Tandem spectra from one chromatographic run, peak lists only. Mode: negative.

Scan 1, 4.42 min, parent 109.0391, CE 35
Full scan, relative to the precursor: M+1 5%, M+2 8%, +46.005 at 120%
{"ions": [[57.7352, 153], [63.5936, 184], [69.3317, 166], [72.8743, 174], [73.2746, 204], [78.9575, 339], [80.3342, 213], [83.0122, 999], [94.1060, 217]]}

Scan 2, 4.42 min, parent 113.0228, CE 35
{"ions": [[71.0123, 999], [71.0487, 888], [81.5229, 284]]}

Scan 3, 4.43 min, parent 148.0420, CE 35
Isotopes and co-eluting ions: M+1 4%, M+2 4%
{"ions": [[60.9738, 132], [100.0388, 638], [107.0612, 47], [148.0417, 999]]}

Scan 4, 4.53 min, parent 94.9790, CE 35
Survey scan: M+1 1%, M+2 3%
{"ions": [[76.9684, 999], [94.9790, 613]]}

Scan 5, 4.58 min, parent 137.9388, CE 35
{"ions": [[68.8949, 153], [73.0280, 999], [105.8974, 169], [113.9334, 301]]}

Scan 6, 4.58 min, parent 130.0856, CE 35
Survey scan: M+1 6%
{"ions": [[130.0857, 999]]}

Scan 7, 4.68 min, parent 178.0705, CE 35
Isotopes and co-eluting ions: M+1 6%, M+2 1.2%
{"ions": [[60.9916, 999], [79.9561, 24], [116.0699, 100]]}

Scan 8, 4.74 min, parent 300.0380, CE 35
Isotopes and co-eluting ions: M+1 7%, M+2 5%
{"ions": [[79.9559, 28], [80.9636, 28], [96.9586, 545], [100.0391, 41], [138.9690, 696], [180.9794, 210], [198.9903, 999], [300.0382, 417]]}

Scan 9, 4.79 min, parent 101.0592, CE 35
{"ions": [[51.9987, 12], [56.9943, 199], [57.0594, 11], [59.9839, 18], [60.9917, 87], [80.0104, 21], [83.0121, 14], [99.0407, 14], [101.0592, 999]]}

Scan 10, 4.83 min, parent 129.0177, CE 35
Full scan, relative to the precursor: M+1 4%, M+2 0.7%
{"ions": [[57.0331, 303], [58.9924, 303], [67.0174, 999], [68.9942, 285], [71.0122, 58], [83.0124, 47], [85.0279, 187], [99.0072, 26], [129.0174, 107]]}

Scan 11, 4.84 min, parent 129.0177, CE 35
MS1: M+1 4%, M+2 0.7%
{"ions": [[65.0130, 252], [74.0233, 743], [87.0435, 999], [87.0548, 732], [88.0389, 981], [111.0322, 327]]}

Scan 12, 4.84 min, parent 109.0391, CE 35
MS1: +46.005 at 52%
{"ions": [[53.8391, 159], [67.0287, 342], [83.0123, 999], [98.4933, 155]]}

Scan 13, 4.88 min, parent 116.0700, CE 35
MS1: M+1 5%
{"ions": [[50.9590, 12], [59.9838, 269], [79.8738, 13], [86.0233, 59], [88.0388, 25], [108.1054, 14], [116.0701, 999]]}

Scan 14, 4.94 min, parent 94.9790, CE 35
{"ions": [[76.9685, 999], [94.9790, 568]]}

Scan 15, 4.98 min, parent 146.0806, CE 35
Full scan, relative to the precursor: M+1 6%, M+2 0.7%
{"ions": [[57.0331, 93], [59.0124, 36], [62.0754, 11], [74.0234, 16], [86.0594, 21], [88.0390, 24], [100.0028, 12], [100.0751, 13], [102.0540, 17], [119.0232, 14], [126.0545, 406], [128.0702, 97], [146.0806, 999]]}

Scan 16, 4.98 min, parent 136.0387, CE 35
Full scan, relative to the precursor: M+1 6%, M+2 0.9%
{"ions": [[66.0333, 147], [68.0125, 58], [76.0104, 50], [76.0177, 46], [90.0233, 39], [92.0489, 684], [109.9405, 999], [136.0390, 507]]}

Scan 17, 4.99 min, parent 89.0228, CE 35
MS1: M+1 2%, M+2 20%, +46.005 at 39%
{"ions": [[57.0254, 27], [59.0123, 43], [71.0122, 47], [72.9917, 26], [73.0101, 79], [78.9930, 32], [89.0229, 999]]}

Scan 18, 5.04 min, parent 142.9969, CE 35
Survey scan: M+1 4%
{"ions": [[56.9942, 599], [62.0288, 277], [71.0122, 579], [73.0393, 312], [83.0123, 346], [83.0486, 477], [85.0281, 569], [88.0389, 854], [101.0594, 999], [103.0491, 417], [115.0019, 626], [118.0396, 887]]}

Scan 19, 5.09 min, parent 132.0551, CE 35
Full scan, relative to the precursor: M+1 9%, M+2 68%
{"ions": [[59.9130, 86], [65.0130, 113], [106.0396, 135], [115.9190, 999]]}

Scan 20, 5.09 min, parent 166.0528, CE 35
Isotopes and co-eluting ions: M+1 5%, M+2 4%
{"ions": [[79.9558, 381], [80.9637, 31], [166.0528, 999]]}

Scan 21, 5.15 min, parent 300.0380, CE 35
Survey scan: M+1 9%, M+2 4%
{"ions": [[79.9558, 25], [96.9585, 520], [100.0389, 34], [138.9690, 733], [180.9795, 186], [198.9903, 999], [300.0381, 360]]}

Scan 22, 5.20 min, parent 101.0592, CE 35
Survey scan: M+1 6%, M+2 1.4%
{"ions": [[53.0297, 12], [56.9943, 113], [60.9917, 69], [71.0124, 27], [76.0092, 12], [83.0121, 16], [101.0592, 999]]}

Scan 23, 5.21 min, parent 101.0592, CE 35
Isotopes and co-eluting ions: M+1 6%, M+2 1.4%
{"ions": [[51.6607, 430], [51.6889, 465], [55.5678, 435], [59.0123, 999], [59.8806, 435], [67.5225, 462], [73.0281, 515], [80.6609, 476], [87.6804, 489], [88.3595, 527], [89.4697, 503]]}

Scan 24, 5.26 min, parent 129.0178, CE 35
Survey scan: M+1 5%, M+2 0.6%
{"ions": [[57.0331, 328], [58.9924, 570], [67.0174, 999], [68.9942, 480], [69.9211, 23], [71.0122, 67], [83.0121, 48], [85.0279, 529], [99.0074, 57], [111.0434, 31], [129.0172, 128]]}

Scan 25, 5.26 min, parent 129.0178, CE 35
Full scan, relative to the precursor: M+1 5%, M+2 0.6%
{"ions": [[57.0327, 68], [67.9433, 70], [71.0122, 255], [73.0279, 108], [87.0435, 179], [88.0388, 999]]}

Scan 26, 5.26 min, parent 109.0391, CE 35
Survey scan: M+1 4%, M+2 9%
{"ions": [[57.5251, 90], [62.2986, 93], [71.0122, 145], [83.0122, 999], [84.7246, 102]]}

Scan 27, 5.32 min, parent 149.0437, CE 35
{"ions": [[62.9476, 359], [107.1009, 377], [149.0436, 999]]}

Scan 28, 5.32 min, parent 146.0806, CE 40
{"ions": [[58.9139, 309], [59.0124, 427], [71.0123, 620], [75.0073, 517], [85.0278, 893], [87.0072, 999], [105.0442, 321], [124.1384, 326], [129.0181, 392]]}

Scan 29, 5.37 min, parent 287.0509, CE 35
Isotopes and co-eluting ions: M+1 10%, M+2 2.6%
{"ions": [[111.0184, 999]]}

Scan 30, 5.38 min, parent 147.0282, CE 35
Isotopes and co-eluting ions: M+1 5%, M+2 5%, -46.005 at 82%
{"ions": [[54.0693, 229], [57.0333, 306], [59.0123, 999], [71.0125, 320], [75.0074, 548], [85.0278, 617], [87.0072, 498], [89.0225, 395], [147.0282, 881]]}

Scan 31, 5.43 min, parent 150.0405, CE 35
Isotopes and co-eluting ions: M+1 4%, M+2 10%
{"ions": [[54.0815, 705], [69.7177, 979], [81.3831, 929], [102.4286, 999]]}

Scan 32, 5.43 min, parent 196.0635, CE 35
{"ions": [[68.9036, 68], [78.9174, 107], [78.9575, 151], [79.9557, 168], [166.0164, 96], [196.0630, 999]]}

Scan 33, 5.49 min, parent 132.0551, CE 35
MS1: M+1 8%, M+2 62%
{"ions": [[65.0129, 608], [92.9262, 603], [103.0021, 999], [115.9192, 445]]}

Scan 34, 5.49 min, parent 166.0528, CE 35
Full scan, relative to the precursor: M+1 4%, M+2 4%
{"ions": [[79.9558, 368], [80.9637, 28], [166.0528, 999]]}

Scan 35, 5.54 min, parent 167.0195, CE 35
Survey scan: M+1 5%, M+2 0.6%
{"ions": [[69.0079, 26], [96.0188, 94], [97.0027, 22], [124.0137, 637], [142.0240, 18], [167.0195, 999]]}

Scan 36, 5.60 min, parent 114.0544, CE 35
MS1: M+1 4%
{"ions": [[66.0334, 14], [86.0233, 13], [112.0389, 8], [114.0544, 999]]}

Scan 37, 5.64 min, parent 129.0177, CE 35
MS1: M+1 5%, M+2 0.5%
{"ions": [[57.0331, 305], [58.9924, 377], [67.0174, 999], [68.9941, 300], [71.0125, 107], [83.0123, 75], [85.0279, 181], [99.0074, 64], [129.0175, 111]]}

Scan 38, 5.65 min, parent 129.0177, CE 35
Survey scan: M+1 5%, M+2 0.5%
{"ions": [[72.9920, 182], [74.0058, 187], [74.0233, 512], [87.0436, 783], [87.0548, 999], [89.0128, 220]]}

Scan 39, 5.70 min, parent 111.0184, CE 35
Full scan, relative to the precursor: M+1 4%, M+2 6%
{"ions": [[55.0176, 25], [71.0122, 62], [80.9637, 76], [83.0123, 801], [111.0184, 999]]}

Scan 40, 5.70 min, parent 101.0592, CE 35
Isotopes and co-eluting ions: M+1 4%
{"ions": [[50.7642, 326], [59.0123, 999], [59.7502, 362], [64.4749, 418], [68.2312, 402], [71.8248, 406], [73.0278, 419], [89.1708, 388]]}

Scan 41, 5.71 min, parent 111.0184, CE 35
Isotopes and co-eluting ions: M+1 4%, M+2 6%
{"ions": [[68.9942, 999], [72.9917, 203], [85.0280, 213], [104.0184, 119], [104.8796, 145]]}

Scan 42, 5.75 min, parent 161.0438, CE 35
{"ions": [[55.9597, 158], [71.0123, 297], [96.9646, 534], [101.0227, 543], [103.0021, 999], [118.0951, 200], [119.0486, 533], [145.9228, 204]]}

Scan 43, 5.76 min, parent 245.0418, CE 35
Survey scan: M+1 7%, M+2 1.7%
{"ions": [[78.9575, 368], [96.9681, 23], [116.0699, 26], [152.9942, 999], [171.0049, 505], [245.0421, 474]]}

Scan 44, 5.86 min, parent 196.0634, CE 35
{"ions": [[75.0072, 304], [75.9274, 129], [79.9558, 152], [110.9832, 180], [121.0281, 141], [146.0805, 293], [184.1339, 117], [185.1697, 127], [196.0644, 999]]}

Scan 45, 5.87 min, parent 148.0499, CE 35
{"ions": [[55.1488, 495], [59.0126, 708], [70.3222, 509], [71.7853, 656], [79.9557, 769], [81.2239, 514], [81.4605, 551], [84.7282, 560], [88.7037, 494], [108.2814, 513], [121.0281, 999]]}

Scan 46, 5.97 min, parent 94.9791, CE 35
{"ions": [[76.9685, 999], [94.9790, 588]]}

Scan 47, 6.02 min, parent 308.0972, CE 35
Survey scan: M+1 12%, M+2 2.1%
{"ions": [[87.0072, 999], [98.0596, 155], [126.0548, 21], [170.0444, 104]]}

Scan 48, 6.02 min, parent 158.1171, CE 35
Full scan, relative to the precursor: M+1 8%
{"ions": [[99.0439, 6], [128.0701, 16], [158.1171, 999]]}

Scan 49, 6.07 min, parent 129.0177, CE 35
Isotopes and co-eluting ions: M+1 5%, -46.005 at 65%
{"ions": [[50.9103, 23], [53.9161, 21], [57.0331, 301], [58.9924, 633], [67.0174, 999], [68.9942, 558], [71.0122, 63], [83.0123, 80], [83.0488, 39], [85.0279, 234], [85.0644, 33], [87.0070, 36], [99.0070, 53], [111.0071, 41], [129.0173, 158]]}

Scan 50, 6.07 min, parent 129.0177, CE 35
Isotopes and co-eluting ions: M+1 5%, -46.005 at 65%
{"ions": [[54.0248, 375], [58.0286, 371], [59.0123, 742], [60.0157, 469], [65.9742, 412], [74.0232, 999], [87.0434, 871], [87.0546, 719]]}

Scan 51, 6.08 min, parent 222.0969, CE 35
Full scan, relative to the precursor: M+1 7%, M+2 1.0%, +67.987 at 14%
{"ions": [[57.0330, 51], [59.0124, 99], [59.9838, 106], [60.9916, 999], [71.0123, 78], [73.0279, 346], [83.0123, 34], [86.0597, 20], [87.0072, 82], [101.0229, 317], [130.0492, 88]]}

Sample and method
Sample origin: Mus musculus
MS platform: Thermo Q Exactive Orbitrap
This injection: genotype: wild type; method: HILIC, polarity switching, 13C-glucose tracing; material: placenta; chromatography: HILIC; SeQuant ZIC-HILIC (150 x 2.1mm,5um)
Data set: Atlas of fetal metabolism during mid-to-late gestation and diabetic pregnancy. Dynamic Labelling experiment.
